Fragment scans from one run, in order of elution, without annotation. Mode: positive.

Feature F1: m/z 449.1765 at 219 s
149.058 999
449.179 775
149.022 165
150.059 107
211.101 99
89.062 93
281.101 88
302.937 88
425.898 88
329.158 85
413.011 80
229.069 75
339.082 75
341.237 75
418.508 75
238.076 72
412.064 72
167.026 64

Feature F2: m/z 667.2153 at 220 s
353.100 999
337.107 675
354.105 281
338.110 210
355.097 35
339.112 19
369.215 18
648.125 18
394.989 16
636.922 16
484.024 16
153.044 15
447.882 15
664.724 15
492.977 14
568.979 14
639.950 14
641.876 14

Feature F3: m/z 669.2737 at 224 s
337.102 999
353.099 819
669.274 780
338.109 275
354.100 238
609.261 96
622.032 87
339.114 81
602.564 65
355.193 60
365.193 60
549.227 58
82.942 54
415.281 52
524.061 52
527.111 51
355.117 49
282.836 45

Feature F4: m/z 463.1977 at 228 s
463.194 999
337.111 105
425.075 97
389.172 75
404.100 68
319.269 55
345.981 55
380.979 55
445.336 55
436.462 52
281.171 46
184.943 44
238.995 44
243.076 44
343.190 44
424.268 42
427.277 42
461.179 42

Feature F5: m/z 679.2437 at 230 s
365.137 999
337.104 490
366.142 218
368.025 70
653.030 68
258.157 65
338.119 63
625.551 59
320.032 57
528.986 55
676.157 55
434.946 51
561.910 49
195.978 47
574.988 47
676.308 47
243.112 44
341.129 44

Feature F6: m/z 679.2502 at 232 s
365.134 999
337.105 363
366.138 259
338.111 124
642.216 61
213.006 48
537.295 48
336.223 44
386.966 43
451.037 43
648.982 43
366.183 40
365.234 38
634.171 37
99.039 36
211.075 36
239.172 34
335.226 34

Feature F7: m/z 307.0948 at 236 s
307.095 999
305.166 102
286.004 63
277.130 61
107.078 58
228.891 53
163.076 51
269.155 51
105.030 49
175.155 49
278.098 44
101.051 37
285.071 37
271.034 36
263.085 34
281.095 34
301.889 31
303.124 27

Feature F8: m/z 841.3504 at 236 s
841.344 999
782.325 209
781.340 165
339.196 144
285.157 127
657.602 117
760.522 117
503.685 110
628.130 110
358.244 106
822.660 106
379.870 103
631.056 103
721.122 103
752.110 103
435.482 100
727.958 100
508.192 96

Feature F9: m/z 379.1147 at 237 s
379.118 999
315.949 66
247.131 62
206.134 56
334.960 56
377.102 54
279.230 52
334.091 52
313.984 51
115.955 49
231.112 49
309.074 49
295.196 46
316.016 46
325.982 46
187.026 43
133.970 41
263.109 38

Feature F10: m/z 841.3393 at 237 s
841.340 999
721.304 186
781.306 174
781.342 168
783.329 127
490.834 98
672.488 98
369.216 89
485.793 89
442.022 86
193.095 83
712.020 83
149.055 80
778.958 80
166.089 74
522.922 74
755.473 74
665.789 71

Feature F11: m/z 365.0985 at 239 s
365.101 999
347.321 153
215.022 116
304.934 106
343.832 102
126.059 99
183.105 89
323.086 85
281.106 78
80.943 75
192.138 72
237.877 72
345.979 65
167.063 61
177.162 61
168.100 55
363.029 55

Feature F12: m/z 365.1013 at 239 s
365.101 999
180.985 55
199.000 51
333.154 40
341.243 40
363.116 36
164.113 35
235.987 35
117.092 33
305.009 32
317.023 30
343.673 30
207.100 27
272.074 27
311.051 27
328.064 27
343.198 27
349.186 27

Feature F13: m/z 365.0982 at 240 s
365.097 999
299.196 179
243.104 170
135.122 112
197.009 112
244.105 112
335.084 112
180.993 108
286.025 108
293.012 108
307.070 99
306.840 94
363.159 94
232.127 90
349.171 90
255.037 85
255.060 85
314.981 85

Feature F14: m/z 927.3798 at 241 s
927.375 999
867.346 228
745.724 149
369.175 132
473.298 98
324.000 96
807.333 96
288.943 90
661.203 87
711.864 84
500.286 82
870.702 82
923.438 82
788.715 79
389.043 76
420.118 76
306.192 73
542.440 70

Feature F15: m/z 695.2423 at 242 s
381.134 999
337.109 288
382.132 110
338.101 93
379.189 85
175.148 74
569.056 72
602.017 72
280.794 70
568.988 68
332.954 66
189.044 59
518.969 59
483.589 55
614.547 53
161.087 51
584.630 51
586.048 51

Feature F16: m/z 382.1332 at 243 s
382.130 999
259.100 304
359.013 281
175.955 218
121.027 166
356.863 166
163.075 143
257.114 138
262.212 138
296.988 138
199.125 132
336.203 132
368.005 132
260.102 121
293.206 121
349.205 115
362.193 115
337.198 109

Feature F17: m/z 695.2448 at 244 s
381.131 999
337.109 316
382.136 185
338.103 180
259.094 101
130.063 91
427.021 87
601.774 77
625.551 75
243.952 72
693.386 72
404.127 70
529.851 70
351.156 68
507.663 68
119.046 65
381.403 65
313.164 61

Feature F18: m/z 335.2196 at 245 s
335.222 999
149.057 338
272.145 99
201.164 88
325.148 88
333.206 88
333.126 74
310.112 71
256.986 63
284.216 63
229.075 55
232.124 55
333.249 52
277.000 47
209.147 44
274.868 44
294.901 44

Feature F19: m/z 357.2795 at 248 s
357.284 999
355.287 158
163.070 145
175.150 138
149.060 110
292.076 100
344.372 88
330.007 78
216.186 75
135.114 73
195.150 73
281.224 73
177.159 70
137.132 68
207.141 68
247.166 68
321.259 68
81.065 65

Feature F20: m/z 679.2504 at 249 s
365.136 999
337.102 552
366.140 266
635.197 230
636.210 102
149.059 93
619.219 92
637.200 86
338.108 85
555.235 77
283.022 61
339.104 47
365.226 42
363.114 38
265.019 37
369.042 35
399.065 34
388.179 34

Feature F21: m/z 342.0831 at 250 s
149.058 999
105.030 814
283.027 785
342.084 215
265.015 161
238.999 158
284.032 100
150.060 91
106.034 82
285.033 75
281.029 74
212.987 50
340.115 46
267.016 45
266.017 38
163.074 36
220.992 36
182.974 32

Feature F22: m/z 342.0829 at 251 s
149.058 999
283.026 930
105.030 757
342.080 292
239.000 211
265.015 203
163.074 126
284.031 117
150.061 102
281.030 100
106.033 88
220.987 84
212.985 82
194.971 55
200.982 47
340.110 46
266.020 43
285.023 36

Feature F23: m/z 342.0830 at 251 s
283.026 999
105.031 955
149.058 878
265.019 314
342.086 235
239.001 202
163.074 200
340.112 186
281.033 154
284.034 142
150.059 129
194.977 98
182.973 97
106.034 95
285.032 82
317.007 72
200.992 61
212.979 56

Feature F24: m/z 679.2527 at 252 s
365.137 999
337.105 513
366.139 228
338.108 126
367.140 55
677.456 31
529.969 24
363.214 22
370.113 21
334.885 20
363.149 18
659.067 18
339.105 18
371.211 18
676.450 18
387.221 17
529.083 17
619.530 17

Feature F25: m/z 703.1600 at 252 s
407.059 999
409.055 311
408.060 219
389.046 182
391.043 111
390.047 94
149.056 90
407.265 82
285.065 77
393.268 75
689.215 65
365.131 63
669.350 63
354.116 61
647.435 59
309.075 58
399.075 58
483.128 58

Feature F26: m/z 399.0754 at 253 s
399.078 999
337.103 222
377.005 159
283.138 133
387.746 133
259.009 126
338.124 116
178.999 110
331.898 110
105.029 93
115.958 93
149.054 93
244.929 93
285.071 93
379.310 93
241.939 86
315.999 86
287.202 80

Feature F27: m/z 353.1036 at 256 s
233.079 999
234.081 100
261.225 55
337.188 43
351.146 43
339.009 40
163.070 39
351.183 36
318.192 35
165.135 34
189.160 34
301.163 34
331.295 34
235.090 28
314.216 28
200.042 27
234.171 26
164.989 24

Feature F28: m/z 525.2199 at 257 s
525.214 999
500.819 108
173.020 96
346.119 87
523.294 87
409.130 84
133.966 75
254.958 75
320.112 75
197.152 72
335.005 72
410.131 72
365.219 69
445.072 69
305.103 66
329.198 66
243.139 63
358.868 63

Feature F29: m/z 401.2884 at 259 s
401.287 999
377.005 358
366.996 247
399.305 183
347.004 134
357.998 134
209.144 116
350.153 116
399.067 116
399.217 110
133.970 107
141.088 101
389.235 98
326.977 92
330.926 92
335.996 92
356.190 89
356.995 89

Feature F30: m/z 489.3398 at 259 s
489.338 999
487.555 197
338.133 107
435.343 90
105.031 82
123.070 82
361.238 82
333.656 73
338.031 73
389.088 73
89.054 70
287.824 68
184.067 65
447.252 65
289.009 62
115.049 56
203.177 56
429.966 56

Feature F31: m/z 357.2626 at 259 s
357.262 999
155.106 93
126.090 91
303.098 91
322.244 91
355.285 88
206.104 85
225.026 82
229.992 82
254.059 79
267.268 79
355.232 70
149.055 67
185.128 61
141.120 53
231.998 53
276.884 53

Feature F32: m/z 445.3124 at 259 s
445.311 999
337.102 111
105.031 81
441.037 64
407.067 58
179.027 52
283.133 52
387.039 51
291.197 47
409.354 45
420.022 45
443.207 45
194.111 43
208.027 43
344.985 43
407.286 43
370.832 41
183.091 39

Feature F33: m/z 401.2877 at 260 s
401.287 999
345.150 74
326.983 43
336.990 43
366.998 40
269.935 39
356.979 32
357.997 28
133.969 27
191.001 27
377.006 27
364.185 26
306.967 24
115.978 23
263.240 23
399.256 23
105.025 22
267.039 22

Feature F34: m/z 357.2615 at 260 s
357.263 999
355.283 128
123.123 55
150.071 55
313.186 33
355.318 33
339.083 32
236.973 30
169.123 29
278.236 26
300.160 26
330.090 26
208.898 25
149.030 24
329.161 24
213.012 22

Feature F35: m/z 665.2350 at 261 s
351.120 999
337.104 873
352.123 301
338.109 239
353.153 41
353.124 33
663.430 33
339.110 27
340.273 27
159.104 26
205.190 26
353.186 26
622.076 26
646.037 26
311.083 25
647.051 23
352.907 22
129.066 21

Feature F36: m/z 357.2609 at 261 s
357.263 999
355.280 39
105.028 33
163.071 30
313.299 29
228.992 28
350.311 28
267.959 26
243.135 24
317.088 24
219.172 23
296.180 23
311.188 21
113.055 20
233.079 20
355.176 19
149.060 18
194.979 17

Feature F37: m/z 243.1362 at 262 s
243.134 999
225.151 92
134.009 66
144.994 63
239.077 63
216.031 55
241.038 53

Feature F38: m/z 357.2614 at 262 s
357.262 999
355.309 53
314.222 46
135.073 45
164.079 40
167.109 38
321.241 38
333.096 38
355.269 35
272.132 33
321.940 33
295.228 30
323.206 30
332.287 30
163.030 28
177.060 28
240.005 28
276.862 26

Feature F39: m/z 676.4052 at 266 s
365.137 999
337.103 218
676.407 84
375.201 79
213.119 75
249.153 62
335.194 62
561.847 62
673.386 60
338.118 55
221.147 53
366.108 53
226.956 51
366.202 51
234.024 49
446.151 44
210.125 42
279.167 42

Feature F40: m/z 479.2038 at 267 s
479.205 999
477.270 111
407.061 108
350.167 102
434.007 80
255.224 76
442.316 76
446.341 76
435.240 73
336.687 64
396.991 64
427.204 60
454.849 60
325.277 57
369.804 57
431.177 57
98.059 54
320.982 54

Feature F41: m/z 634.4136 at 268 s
454.351 999
455.358 455
365.137 354
632.354 177
472.368 152
436.337 149
154.079 147
366.141 94
301.274 81
456.358 79
437.092 77
337.104 68
428.677 68
459.077 68
310.278 66
548.972 66
496.083 64
632.855 64

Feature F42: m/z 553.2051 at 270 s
553.204 999
149.057 322
551.316 224
333.091 113
551.569 105
550.634 85
193.088 80
369.225 55
371.305 52
545.050 50
550.981 50
494.279 46
550.816 45
537.335 43
161.060 42
335.106 42
165.093 41
497.160 41

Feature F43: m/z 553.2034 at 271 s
553.204 999
551.323 200
551.569 89
333.101 66
551.655 65
431.167 50
550.856 36
149.058 31
144.091 25
493.250 25
544.302 24
485.515 22
329.166 21
333.707 20
550.627 20
255.053 19
441.131 19
259.894 18

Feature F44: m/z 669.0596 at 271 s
669.060 999
667.066 236
177.110 161
667.392 146
87.038 116
166.089 113
133.084 90
667.348 82
353.174 79
188.104 76
337.132 73
254.152 67
666.711 67
121.062 62
247.209 61
374.110 56
666.417 53
179.105 52

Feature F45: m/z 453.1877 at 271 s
453.187 999
331.154 109
365.200 54
418.083 54
311.202 49
410.123 45
451.007 45
225.178 44
155.061 42
111.073 40
318.161 38
392.214 38
413.062 38
137.065 35
306.098 35
393.255 35
451.164 35
382.047 33

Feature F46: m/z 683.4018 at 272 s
365.136 999
366.142 924
683.403 919
337.103 661
338.107 583
367.140 206
681.733 201
680.441 82
133.083 80
680.355 65
681.400 64
232.123 58
646.721 56
175.101 49
338.183 46
258.145 44
355.228 44
662.343 42

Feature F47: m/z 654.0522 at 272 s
654.050 999
337.104 149
652.377 131
133.085 85
652.041 78
451.231 74
177.110 72
210.119 64
221.138 64
338.111 58
291.231 56
89.057 47
365.132 39
277.224 38
265.155 37
301.153 34
519.305 34
652.315 34

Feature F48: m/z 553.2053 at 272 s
553.206 999
551.653 355
551.319 352
333.097 81
199.124 56
388.304 53
102.066 47
551.584 43
106.043 39
133.083 38
549.642 37
276.169 37
550.420 35
236.997 29
245.156 28
291.245 28
331.200 28
550.323 28

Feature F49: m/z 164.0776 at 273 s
105.030 999
164.078 370
106.033 99
91.050 15

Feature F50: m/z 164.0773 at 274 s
105.031 999
164.078 447
106.035 135

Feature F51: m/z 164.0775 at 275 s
105.030 999
164.077 307
106.034 137
146.064 12

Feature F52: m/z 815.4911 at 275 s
815.488 999
813.507 136
813.010 104
812.475 50
177.112 37
133.084 28
87.041 26
89.054 24
247.206 22
365.138 17
221.139 16
291.228 15
772.430 13
209.118 12
265.166 11
772.935 11
115.073 11
805.503 11

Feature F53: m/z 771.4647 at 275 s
771.460 999
768.982 121
769.479 119
133.083 50
177.112 44
768.458 36
433.051 32
427.105 31
89.056 30
291.232 22
221.139 20
247.204 18
199.124 17
365.141 16
188.102 15
87.039 15
265.168 15
210.120 14

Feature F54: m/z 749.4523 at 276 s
749.448 999
746.967 126
747.470 97
177.111 63
133.084 58
221.137 40
291.237 39
746.437 39
247.206 21
265.168 18
243.152 18
89.055 17
335.262 15
166.092 14
121.062 14
738.454 11
292.232 11
199.123 11

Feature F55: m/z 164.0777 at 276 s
105.031 999
164.076 502
106.034 83
91.049 25
77.036 15
136.076 12

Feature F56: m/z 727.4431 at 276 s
727.435 999
724.956 96
725.457 92
133.084 74
89.056 50
177.110 42
221.138 36
724.423 34
265.165 23
247.205 20
382.110 18
87.043 17
199.125 17
131.068 17
166.089 15
165.090 15
243.155 15
291.239 15

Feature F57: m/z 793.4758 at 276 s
793.473 999
790.993 131
791.498 116
177.111 42
133.085 39
790.468 37
365.139 35
291.233 31
89.056 29
247.207 24
165.092 23
760.475 22
134.088 21
782.481 19
166.088 17
232.132 15
144.077 15
221.145 14

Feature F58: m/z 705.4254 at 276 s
365.137 999
705.421 249
366.140 192
702.943 30
703.443 21
367.142 17
133.084 14

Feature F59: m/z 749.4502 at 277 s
749.448 999
746.968 145
747.473 89
133.085 52
291.236 31
89.055 30
177.112 28
746.442 22
144.075 18
247.205 15
166.090 14
221.139 14
155.096 11
495.264 11
265.165 9
399.255 9
121.060 8
191.107 8

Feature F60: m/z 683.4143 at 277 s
683.409 999
680.930 77
365.137 69
681.431 59
366.141 54
133.084 47
177.111 42
89.056 38
680.399 31
221.138 31
337.104 23
155.097 22
291.230 22
199.126 17
243.152 16
265.166 13
367.146 12
338.108 12

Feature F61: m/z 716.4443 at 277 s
713.409 999
683.411 640
713.915 525
291.235 441
714.414 418
716.444 361
254.144 356
177.111 345
166.088 322
133.084 320
210.120 315
89.057 309
683.919 277
276.164 270
495.258 261
355.227 250
144.076 243
451.230 236

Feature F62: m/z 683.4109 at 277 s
683.409 999
680.929 108
681.432 86
365.138 54
366.141 43
177.112 36
133.084 35
89.056 20
243.151 19
247.205 18
680.402 18
337.108 17
199.125 16
672.417 16
221.139 16
265.165 15
338.109 15
291.234 13

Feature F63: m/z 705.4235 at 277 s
705.422 999
365.137 230
702.939 84
366.139 53
703.440 48
177.112 44
133.083 31
221.142 19
702.419 17
291.237 13
694.431 12
89.057 11
335.262 10
451.232 9
199.121 8
247.202 8
155.095 8
87.039 8

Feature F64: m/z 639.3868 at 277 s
639.382 999
636.902 59
133.084 55
637.404 45
177.110 38
89.056 29
221.139 22
636.371 21
291.230 20
243.151 20
199.127 19
339.157 15
247.205 13
166.090 12
124.078 12
165.089 11
144.076 11
121.063 10

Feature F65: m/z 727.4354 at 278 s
727.435 999
724.956 97
725.458 79
133.083 54
89.056 20
716.436 18
247.210 18
177.109 16
166.086 16
265.169 15
661.400 15
147.076 15
717.438 14
243.146 13
291.227 13
724.417 12
694.428 12
335.259 11

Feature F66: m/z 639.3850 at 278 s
639.383 999
636.903 79
637.406 54
133.084 47
177.112 28
221.139 24
636.374 21
89.056 18
339.161 16
291.234 12
155.099 11
247.203 10
628.894 9
127.146 9
188.101 8
265.165 8
628.395 8
243.151 8

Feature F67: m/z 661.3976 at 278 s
661.396 999
658.916 65
659.419 60
133.083 32
658.389 24
89.055 23
291.234 16
177.114 15
650.910 14
650.411 14
659.056 12
155.098 12
221.141 11
232.133 11
165.091 9
254.144 8
243.152 8
121.062 8

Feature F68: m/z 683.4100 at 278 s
683.408 999
680.929 57
366.139 56
133.084 55
681.427 48
365.136 37
177.111 30
680.396 29
221.139 25
89.056 16
338.109 14
291.233 13
337.103 12
451.228 11
367.140 11
166.088 11
188.104 11
144.077 9

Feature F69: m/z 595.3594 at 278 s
595.356 999
133.083 47
177.109 36
592.878 28
593.382 25
89.055 23
592.353 21
291.233 20
247.207 18
243.152 16
221.138 16
165.093 16
199.124 15
155.097 11
85.097 7
121.062 7
584.377 7
292.237 7

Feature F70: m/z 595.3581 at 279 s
595.357 999
592.878 58
593.376 51
133.085 36
177.111 26
221.137 21
592.342 20
89.055 20
291.230 14
584.866 13
199.122 13
155.097 12
585.365 12
243.153 11
165.091 11
247.204 9
210.117 8
584.367 8

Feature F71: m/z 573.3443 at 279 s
573.343 999
133.083 43
570.331 36
571.362 35
177.111 32
89.057 27
570.860 25
199.123 19
291.234 19
221.137 18
570.673 15
166.090 13
562.856 13
165.088 13
155.098 13
85.097 12
254.140 12
499.292 9

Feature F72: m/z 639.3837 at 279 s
639.382 999
636.902 45
637.415 37
133.083 36
177.110 24
89.055 21
221.137 20
628.895 18
166.087 17
291.237 16
628.392 14
565.323 14
199.128 14
247.209 14
636.365 13
124.078 12
292.239 12
102.066 12

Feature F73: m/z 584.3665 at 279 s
133.085 999
581.330 714
581.835 540
582.334 401
166.090 394
210.117 387
584.371 343
311.204 320
521.293 306
89.057 299
276.153 299
232.132 269
407.202 262
496.261 260
559.815 250
254.142 248
144.074 246
291.234 243

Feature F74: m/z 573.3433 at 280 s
573.343 999
570.847 44
133.084 43
571.001 34
571.355 32
570.330 30
177.113 29
570.674 25
562.852 23
89.055 21
291.229 17
562.357 16
221.138 15
247.204 15
85.097 13
124.078 9
311.204 9
188.104 9

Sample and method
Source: Homo sapiens
Acquired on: maXis
Clinical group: healthy
Material: feces
Project: DrugMetabolism
